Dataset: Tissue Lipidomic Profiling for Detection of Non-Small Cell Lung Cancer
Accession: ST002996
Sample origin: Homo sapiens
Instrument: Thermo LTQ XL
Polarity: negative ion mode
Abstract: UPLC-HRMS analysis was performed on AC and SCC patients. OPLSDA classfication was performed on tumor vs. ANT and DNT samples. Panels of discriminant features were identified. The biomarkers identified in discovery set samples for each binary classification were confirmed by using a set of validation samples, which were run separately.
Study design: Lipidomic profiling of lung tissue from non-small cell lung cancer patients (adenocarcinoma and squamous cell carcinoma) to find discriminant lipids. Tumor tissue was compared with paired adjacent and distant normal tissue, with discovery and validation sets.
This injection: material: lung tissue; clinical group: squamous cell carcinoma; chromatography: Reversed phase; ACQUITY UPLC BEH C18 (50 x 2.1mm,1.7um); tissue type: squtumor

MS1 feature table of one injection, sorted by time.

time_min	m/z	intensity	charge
14.91	184.0618	6.8e4	-
14.91	707.1843	6.7e4	-
14.91	538.1137	5.8e4	-
14.91	196.0508	5.3e4	-
14.91	197.8515	5.2e4	-
14.91	278.0395	4.8e4	-
14.91	124.0391	4.7e4	-
14.93	248.9603	4.6e5	-
14.93	470.1265	3.8e5	1
14.93	172.8291	3.3e5	-
14.93	146.9648	1.6e5	-
14.93	431.1409	1.5e5	-
14.93	310.1316	6.5e4	-
14.93	469.9866	5.9e4	-
14.93	666.0606	5.8e4	-
14.93	210.0776	5.5e4	-
14.93	902.7230	5.0e4	-
14.95	1008.8017	2.6e5	1
14.95	445.0733	1.7e5	-
14.95	262.7688	1.6e5	-
14.95	181.0793	1.3e5	-
14.95	131.0352	1.2e5	-
14.95	264.7666	1.2e5	-
14.95	168.0558	7.4e4	-
14.95	447.0701	6.4e4	-
14.95	211.0618	6.0e4	-
14.95	269.9600	5.9e4	-
14.95	725.6826	5.6e4	-
14.95	221.0819	5.3e4	-
14.95	379.1024	5.2e4	-
14.95	164.0343	4.9e4	-
14.97	531.1739	5.0e5	1
14.97	168.8353	3.7e5	-
14.97	244.0673	2.6e5	-
14.97	226.8009	1.6e5	-
14.97	530.1777	1.4e5	-
14.97	197.8073	1.4e5	-
14.97	260.7718	1.2e5	-
14.97	862.6847	7.7e4	1
14.97	305.9368	7.1e4	-
14.97	840.6854	6.5e4	-
14.97	719.2028	6.1e4	-
14.97	465.9739	6.0e4	-
14.97	154.0135	5.0e4	-
14.97	423.0337	4.7e4	-
14.99	308.9843	4.5e5	-
14.99	134.8935	3.0e5	-
14.99	139.0058	2.9e5	-
14.99	481.1235	2.0e5	1
14.99	180.8587	1.8e5	-
14.99	212.8490	1.6e5	-
14.99	177.8591	1.2e5	-
14.99	178.8582	1.2e5	-
14.99	174.8600	1.1e5	-
14.99	136.8904	9.4e4	-
14.99	209.8493	7.0e4	-
14.99	206.8501	6.9e4	-
14.99	169.0147	5.6e4	-
14.99	280.9969	5.2e4	-
14.99	518.9892	5.2e4	-
15.01	1039.7960	3.0e5	1
15.01	1013.7803	2.3e5	1
15.01	325.0778	1.2e5	-
15.01	1043.8200	1.1e5	1
15.01	735.4795	7.3e4	2
15.01	210.8481	7.3e4	-
15.01	1065.8108	6.4e4	-
15.01	182.8607	6.2e4	-
15.01	1042.8197	5.8e4	-
15.01	214.8508	5.1e4	-
15.01	182.8557	5.0e4	-
15.03	1016.8063	1.4e5	1
15.03	736.6831	7.9e4	1
15.03	710.4724	6.7e4	2
15.05	998.7806	1.4e5	1
15.05	1066.0987	5.9e4	-
15.07	367.2644	1.7e5	-
15.07	894.5379	1.3e5	2
15.07	814.5199	1.2e5	2
15.07	905.5596	7.3e4	-
15.09	972.7653	1.8e5	1
15.09	946.7493	1.3e5	1
15.09	966.7914	1.3e5	1
15.09	992.8065	7.7e4	1
15.11	736.4874	2.1e5	2
15.11	985.5789	6.9e4	-
15.13	820.7411	1.3e5	1
15.13	131.0352	8.4e4	-
15.14	145.0506	8.9e4	-
15.14	846.7561	7.9e4	1
15.14	776.7147	6.4e4	-
15.14	1066.6023	6.3e4	-
15.14	907.5465	5.6e4	-
15.18	370.1404	1.7e5	-
15.18	750.6991	1.6e5	1
15.18	1036.8325	6.5e4	-
15.18	828.0287	5.2e4	-
15.20	381.0847	2.8e5	-
15.20	1010.8173	1.7e5	1
15.20	481.1237	1.3e5	-
